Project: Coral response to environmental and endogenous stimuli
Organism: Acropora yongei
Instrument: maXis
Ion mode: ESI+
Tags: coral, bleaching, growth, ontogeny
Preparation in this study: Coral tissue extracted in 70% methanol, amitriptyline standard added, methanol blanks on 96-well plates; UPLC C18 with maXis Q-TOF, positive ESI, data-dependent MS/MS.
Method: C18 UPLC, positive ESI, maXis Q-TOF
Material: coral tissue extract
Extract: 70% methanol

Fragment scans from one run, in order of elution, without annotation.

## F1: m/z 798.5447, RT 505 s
strong (>30%): 184.0734
medium (5-30%): 185.0760 331.2279 780.5453
weak (<5%): 88.9223 104.1081 174.9480 184.1580 186.0749 781.5570 782.5431

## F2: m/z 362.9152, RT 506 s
strong (>30%): 95.0852 123.0787 158.9624 240.2409 314.1990 321.2062 361.2396
medium (5-30%): 226.9561 305.1602 360.2531

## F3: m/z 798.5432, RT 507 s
strong (>30%): 184.0729
medium (5-30%): 185.0783 226.9494 441.3026 780.5474 781.5558
weak (<5%): 98.9881 104.1070 113.0898 124.9991 127.0019 158.9606 173.1284 184.1021 186.0788 192.1504 231.2151 268.2207 285.2217 301.9319 332.2295 360.2632 375.3161 388.8453 394.8925 447.8850 457.2881 471.3146 519.0857 525.8545 660.4376 674.4995 683.8246 782.5781 796.5510 796.7313

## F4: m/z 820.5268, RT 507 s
strong (>30%): 184.0715 226.9540 258.9224 366.9087 460.9127 637.4798 761.4677 762.4824
medium (5-30%): 119.0519 345.0949 351.1771 362.9321 401.9434 415.8873 428.2137 431.2501 463.1842 463.9169 478.2876 482.9297 504.4095 505.3172 540.8650 546.8474 549.4053 600.8563 655.1343 717.5049 751.5418 759.4570 762.5754 763.4704 786.8643 807.7908 816.5838 818.6039

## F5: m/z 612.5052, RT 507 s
strong (>30%): 137.1013 158.9660 175.0769 177.1591 195.1774 200.9603 201.9581 209.1912 211.1502 216.9208 217.9420 239.2331 247.1249 267.1559 269.1635 285.1612 292.9124 297.2010 298.2048 343.9424 393.2332 462.2509 480.1914 582.9375 609.2320
medium (5-30%): 253.1016 291.1542 336.9217 341.1541 374.8421 383.2147 407.2755 434.3055 476.8741 536.2604 565.3231

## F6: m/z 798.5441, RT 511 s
strong (>30%): 184.0731
medium (5-30%): 117.0948 185.0799 227.9493 294.9526 395.9013 430.9111 780.5380 781.5749 794.5809 796.5436 796.5983
weak (<5%): 130.0702 149.9025 158.9630 186.0772 226.9567 330.2553 372.9370 422.9502 423.8060 436.3398 441.2827 482.3626 483.3625 508.8573 515.8937 551.8894 600.8413 609.8851 619.7939 650.8926 698.4261 743.4505 781.5361 796.5053

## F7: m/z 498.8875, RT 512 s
strong (>30%): 158.9633 226.9524
medium (5-30%): 124.0497 159.9658 167.1426 197.0753 199.1734 211.1703 217.1992 227.0068 227.0428 227.1358 227.9523 228.1326 243.9813 289.1505 294.9371 315.9012 337.2102 341.1709 341.1980 345.9085 359.1919 366.9123 381.0903 387.2534 401.2372 429.2890 429.3261 433.2897 441.2883 465.3451 477.2998 482.8725 497.2740 497.3586

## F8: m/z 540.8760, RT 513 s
strong (>30%): 200.9499
medium (5-30%): 93.0661 111.1196 131.0890 181.0490 194.9355 197.9725 201.9608 206.9205 222.1753 226.9506 230.9276 237.1444 242.9417 243.1706 267.1265 268.9380 272.1263 285.0636 288.9205 301.9317 314.1668 340.9848 378.9294 379.9218 407.3114 411.2409 413.2815 423.1589 426.2513 433.1447 465.2592 494.3230 506.3284 511.8920 539.3337

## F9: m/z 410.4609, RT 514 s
strong (>30%): 140.0672 148.9416 152.9342 154.9218 186.0450 197.0642 230.9337 242.2839 362.9319
medium (5-30%): 283.7949 408.0830

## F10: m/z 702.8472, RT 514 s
strong (>30%): 226.9513
medium (5-30%): 158.9628 216.9236 218.9213 242.9379 251.1991 294.9429 309.0974 336.9289 337.1992 339.2342 347.2238 354.7064 362.9301 376.4078 377.2693 385.2353 411.1320 411.8384 430.8964 441.8697 467.0210 483.8658 488.9000 519.8656 550.8521 565.3464 608.4558 632.5825 637.4872 645.3247 666.7378

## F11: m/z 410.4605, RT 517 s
strong (>30%): 93.0702 184.0760 186.2165 197.0731 200.9163 214.2505 236.9183 242.2783 243.9446 270.3211 271.3233 281.0966 298.0960 351.1182 377.3051 408.4701
medium (5-30%): 408.3856

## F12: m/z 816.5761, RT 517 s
strong (>30%): 107.9727 143.0842 184.0740 226.9494 761.4792
medium (5-30%): 158.9685 200.9586 238.1851 242.9200 251.1808 336.9254 337.9497 379.9073 383.2974 385.2441 410.8506 421.9042 456.8849 457.8510 472.3618 472.9112 478.8372 480.8730 497.9016 592.4236 601.1259 612.8638 637.4830 651.8544 753.4979 759.4802 759.5629 760.4681 799.5814 810.8611 814.8215

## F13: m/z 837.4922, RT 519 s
strong (>30%): 184.0767 226.9513 294.9371 362.9283 430.9132 431.3110
medium (5-30%): 90.9720 118.9412 185.0719 259.1626 310.9301 350.8676 352.9022 424.9008 433.3894 463.3041 473.0573 493.3989 498.8903 517.1242 564.8878 582.8798 611.9268 624.8755 631.8021 634.5263 652.3611 729.4041 751.0017 761.8281 775.5115 779.4816 781.4863 818.5334 833.5649 835.5697

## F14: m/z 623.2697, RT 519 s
strong (>30%): 200.9544 230.9217 236.8994 306.0923 545.2554 546.2595 605.2724 606.2817
medium (5-30%): 174.9399 195.0662 226.9543 244.9771 262.9182 268.9447 337.9380 357.3426 388.9237 431.3245 438.8796 463.2484 487.2207 504.2390 517.2645 539.3941 545.3033 547.2569 561.2421 564.2730 571.4816 573.2385 575.4515 592.2729 606.3715 621.2715 621.4154 621.4700

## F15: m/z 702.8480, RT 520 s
strong (>30%): 158.9675 226.9497
medium (5-30%): 134.9959 184.8959 220.9431 223.1346 226.2460 227.9614 277.8919 294.9493 295.1339 335.2106 336.9436 347.1571 362.9315 367.1450 370.3322 430.9049 433.2278 433.2940 434.8946 499.7361 547.2662 549.3073 589.8336 643.3547 648.3567 650.4969 665.4437 665.9468 687.3992 700.5476
weak (<5%): 524.1307

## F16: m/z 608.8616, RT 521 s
strong (>30%): 200.9493 226.9484 336.9270 404.9126 472.9166
medium (5-30%): 158.9639 254.0870 265.9568 266.1678 266.9833 268.9493 270.9718 291.2218 294.9407 309.2372 327.6780 330.9138 337.9302 338.9225 362.9368 387.0418 417.1826 431.3200 435.2969 437.2090 456.3222 500.9154 514.8951 517.3184 540.3416 544.8847 576.4109 578.8743 582.8841 605.4147 607.3444

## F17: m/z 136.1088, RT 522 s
strong (>30%): 106.0647 120.0804 121.0885 134.0957 136.1101
medium (5-30%): 91.0574 92.0666 93.0527 93.0853 96.0793 107.0644 118.0637 119.0649 122.0933 124.0763

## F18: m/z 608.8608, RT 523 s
strong (>30%): 200.9516
medium (5-30%): 107.9662 172.9529 174.9398 197.9675 226.9508 228.1837 230.1238 242.9441 247.1310 265.9601 268.9217 323.1475 336.9337 339.0325 351.1470 362.9356 405.1694 407.0905 407.2109 430.8449 430.9068 434.9026 446.3361 453.3216 473.3341 493.2792 508.8707 520.3557 534.2019 535.8776 565.1239 565.2375 566.1652

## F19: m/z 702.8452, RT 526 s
strong (>30%): 226.9496
medium (5-30%): 90.9758 101.0581 158.9646 174.9401 227.9489 288.9243 291.8510 294.9376 295.9519 333.2390 356.9216 362.1518 362.9158 362.9300 362.9703 363.8884 367.1720 381.1880 404.9377 430.9172 431.9243 472.3438 473.3218 489.3055 533.0350 541.4117 545.3409 573.3580 625.8640 659.5331
weak (<5%): 366.9013 643.4361

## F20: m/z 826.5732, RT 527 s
strong (>30%): 184.0734
medium (5-30%): 73.9309 104.1055 158.9632 163.1124 184.1390 185.0746 226.9513 242.9288 306.8972 310.9337 353.1005 362.9200 385.2433 404.9094 418.8716 420.8834 447.9061 481.3479 489.9394 498.8878 556.8568 558.8827 648.4482 658.7766 692.8052 696.3508 763.5002 764.5164 765.4997 804.7847 805.5640 806.5811 808.5911 810.6102 823.5577

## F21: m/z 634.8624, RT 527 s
strong (>30%): 158.9633 226.9507 294.9295
medium (5-30%): 120.9420 151.1527 186.0850 193.1559 227.0100 227.9886 285.2823 288.9106 295.1853 322.1933 362.8640 362.9246 365.6709 365.9602 366.1810 367.2748 378.2444 389.8821 471.8765 541.3697 575.3323 590.2253 591.3573 598.8823 619.2743 632.6180

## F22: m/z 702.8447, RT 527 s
strong (>30%): 226.9492 430.9095
medium (5-30%): 111.0442 120.9880 150.1268 158.9665 160.9693 221.0763 242.9381 261.1400 273.1188 283.1786 285.2487 294.9363 301.2122 307.1483 315.2686 336.9254 339.2601 353.9042 362.9258 371.2865 389.8074 409.1050 428.9678 430.8370 431.9241 432.2550 495.1600 502.3423 549.2748 576.0820 578.5110 579.3395 684.6212 700.3741

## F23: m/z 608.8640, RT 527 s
strong (>30%): 200.9504
medium (5-30%): 158.9607 197.8361 201.1501 226.9470 237.0956 239.9602 249.1438 257.2408 263.1313 265.9636 268.9742 297.0655 299.1994 336.9345 337.9271 340.1441 363.9110 417.3416 421.2210 438.2129 451.0664 472.3824 475.8231 504.8477 514.9047 564.6089 573.5055 576.3814 576.8799 576.9134 577.3867 602.8630 606.3815
weak (<5%): 357.2411

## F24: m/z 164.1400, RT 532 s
strong (>30%): 134.0968 135.1052 149.1199
medium (5-30%): 120.0812 121.0897 136.1081 148.1122
weak (<5%): 143.1269

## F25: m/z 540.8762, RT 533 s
strong (>30%): 200.9517
medium (5-30%): 165.1702 178.0520 201.9606 206.8951 214.0785 223.0992 226.8754 226.9473 227.0043 266.9644 336.9185 406.2044 472.2489 474.3271 477.3964 495.2270 502.3830 510.3588 523.2753 538.3112 538.3647 538.5217
weak (<5%): 538.4339

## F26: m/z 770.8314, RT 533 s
strong (>30%): 184.0737 226.9523 362.9189 430.9159
medium (5-30%): 158.9700 170.0655 200.9512 228.9454 265.9606 294.9400 295.9349 375.9337 377.2314 393.2101 406.3608 415.2630 431.8956 432.9178 433.9121 437.3348 464.8953 465.2215 491.2756 498.8963 500.8452 501.8969 504.8572 521.7877 557.8962 560.9129 567.8866 607.4412 645.4623 646.4841 744.7983 767.4588

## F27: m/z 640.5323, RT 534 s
strong (>30%): 112.1268 144.1070 150.1268 177.1622 200.9575 216.9178 267.2643 294.9493 297.2075 298.2095 311.9275 517.0970 638.5394
medium (5-30%): 95.0910 97.1012 167.1813 195.1691 221.1532 226.9404 227.1239 234.9370 239.9662 268.2695 281.1793 302.9909 303.2959 336.9290 342.2614 352.9059 359.3053 420.9350 564.4573 565.0249 597.4609 635.2383 637.4824

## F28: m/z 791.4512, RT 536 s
strong (>30%): 158.9636 161.1330 184.0711 200.9493 226.9499 278.1900 291.2350 304.9785 310.9119 329.2393 353.0772 362.2530 362.9123 384.8636 404.9244 472.9106 510.8516 515.2633 515.8657 516.2682 517.2677 517.2980 518.2823 520.8407 541.8964 609.6334 654.8069 667.9036 670.1736 731.5029 733.1883 744.8065 764.4984 788.5716 789.4353 789.7960

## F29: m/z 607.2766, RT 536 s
strong (>30%): 200.9510 547.2589
medium (5-30%): 109.0980 117.0753 129.9906 135.0002 141.0721 147.1205 150.1282 157.0990 158.9628 163.1095 169.1034 179.1844 187.1519 201.9492 218.9180 255.1712 257.0168 265.9633 266.2031 268.9278 279.2066 297.9984 333.2365 336.9327 394.9074 402.1619 404.9164 466.3151 525.3970 548.2583 563.2606 565.0142 578.2464 605.3611

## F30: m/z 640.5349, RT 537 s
strong (>30%): 267.2648 297.2040 298.2018 356.2788
medium (5-30%): 95.0878 121.0972 124.1161 133.9917 174.9580 175.1503 177.1645 195.1782 200.9578 216.9203 217.9357 226.9555 242.9283 250.1526 264.9251 284.9254 285.2883 286.2202 286.2876 300.8844 329.2538 330.2440 331.2574 335.2574 341.1975 371.1553 391.3326 467.2783 479.2969 533.2863 580.0090 638.5419

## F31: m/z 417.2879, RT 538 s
strong (>30%): 385.2702 417.2933
medium (5-30%): 135.1022 150.1282 179.1635 200.9525 209.1077 283.0980 295.2261 303.2611 311.1090 363.2835 364.2849 364.8035 369.2528 376.0527 386.2810 387.2740 387.2828 387.8450 388.2959 389.2847 415.2014 415.2947
weak (<5%): 386.7210

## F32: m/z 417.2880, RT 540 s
strong (>30%): 385.2699 386.2751
medium (5-30%): 129.9885 135.0005 149.1311 150.1270 206.9148 208.0011 210.2459 219.9679 243.1085 275.0394 301.0713 331.2615 345.1464 349.1721 352.1771 363.2877 364.2855 380.1701 386.3348 387.2781 400.3647 415.4123
weak (<5%): 385.7119 387.7705 387.8332

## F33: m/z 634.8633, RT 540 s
strong (>30%): 226.9506
medium (5-30%): 104.0588 158.9630 200.9524 214.0198 227.9583 294.9363 338.9373 362.9178 363.9449 404.2966 416.0859 417.2905 423.9125 430.9151 461.8271 485.4079 497.3408 501.2986 561.4445 632.2971 633.1432
weak (<5%): 226.7790 295.1885 321.8609 465.4438 633.2032

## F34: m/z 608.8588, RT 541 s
strong (>30%): 200.9493
medium (5-30%): 100.9020 158.9651 197.1088 201.9523 202.9548 224.1076 226.9530 240.1080 242.9441 265.9633 267.2729 268.9380 270.9850 277.1392 295.9618 310.8001 311.1897 336.9243 349.8617 359.1504 362.9016 395.2562 404.9074 407.2511 438.5042 466.2213 474.2221 521.2277 531.3539 547.2682 548.2952 549.2883 576.3538 605.4208 607.2910

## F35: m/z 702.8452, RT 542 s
strong (>30%): 226.9518 362.9221 417.3000 430.9073
medium (5-30%): 158.9642 200.9550 225.1393 226.8027 227.2825 227.8739 237.1349 294.9391 296.9380 363.9330 366.9232 404.9126 416.8773 418.8789 419.2130 427.8794 429.2142 436.8716 438.4967 439.5085 453.2067 478.7960 500.8481 531.8672 576.2050 640.4493 642.4706 662.4580 699.9934 700.5043

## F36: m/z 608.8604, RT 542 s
strong (>30%): 200.9534 336.9192 607.2901
medium (5-30%): 155.0652 158.9638 159.9731 174.9554 184.8820 201.9493 222.8994 226.9539 265.9760 268.9312 270.9715 283.2014 318.8506 339.0028 343.2482 362.9163 375.9287 378.9123 379.9174 385.2269 399.2539 440.5314 441.3128 447.3789 460.2156 520.2597 521.2225 547.2747 548.2789 553.3109 579.2855 606.2773 606.3998

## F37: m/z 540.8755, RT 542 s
strong (>30%): 158.9647 200.9515
medium (5-30%): 111.0020 132.9892 135.0003 174.9565 226.9526 242.9283 265.9565 269.0323 289.1536 295.1539 298.1223 420.8649 442.8736 475.3751 538.6169 539.3701

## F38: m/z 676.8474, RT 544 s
strong (>30%): 200.9518 336.9270
medium (5-30%): 129.9882 158.9656 164.0103 202.9599 219.1004 226.9405 228.9473 242.9372 252.8755 265.9496 266.9631 268.9438 303.1562 310.9291 319.1380 328.8057 337.9207 377.2219 378.9007 389.2129 397.2239 404.9139 414.2600 439.2159 449.2913 466.2243 498.8273 540.4659 558.4855 558.8806 587.2487 638.4254 643.4233 673.4443

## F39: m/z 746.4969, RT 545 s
strong (>30%): 200.9500 226.9515 336.9289
medium (5-30%): 158.9648 201.0285 202.9576 268.9347 270.9886 294.9457 309.1043 310.9264 337.9341 362.9280 377.2847 379.2354 392.3297 404.9131 405.9148 408.2316 430.9150 439.3964 446.9080 464.8986 472.9016 474.9417 479.0927 530.8585 582.9081 617.4673 652.4165 656.8311 686.5120 714.6764 743.5154 744.4329 744.5089

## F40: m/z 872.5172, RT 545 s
strong (>30%): 746.4932 804.5466 805.5576 806.5356
medium (5-30%): 200.9608 226.9486 242.9223 294.9457 296.9897 378.9100 393.2921 399.2464 464.9329 498.2420 514.8860 530.8382 530.8657 531.8815 599.8659 605.8909 607.8077 619.3231 651.8829 676.5524 676.8734 702.8719 703.4525 705.4702 745.4730 747.4693 760.8226 799.8120 800.5889 804.9573 806.5970 809.5784
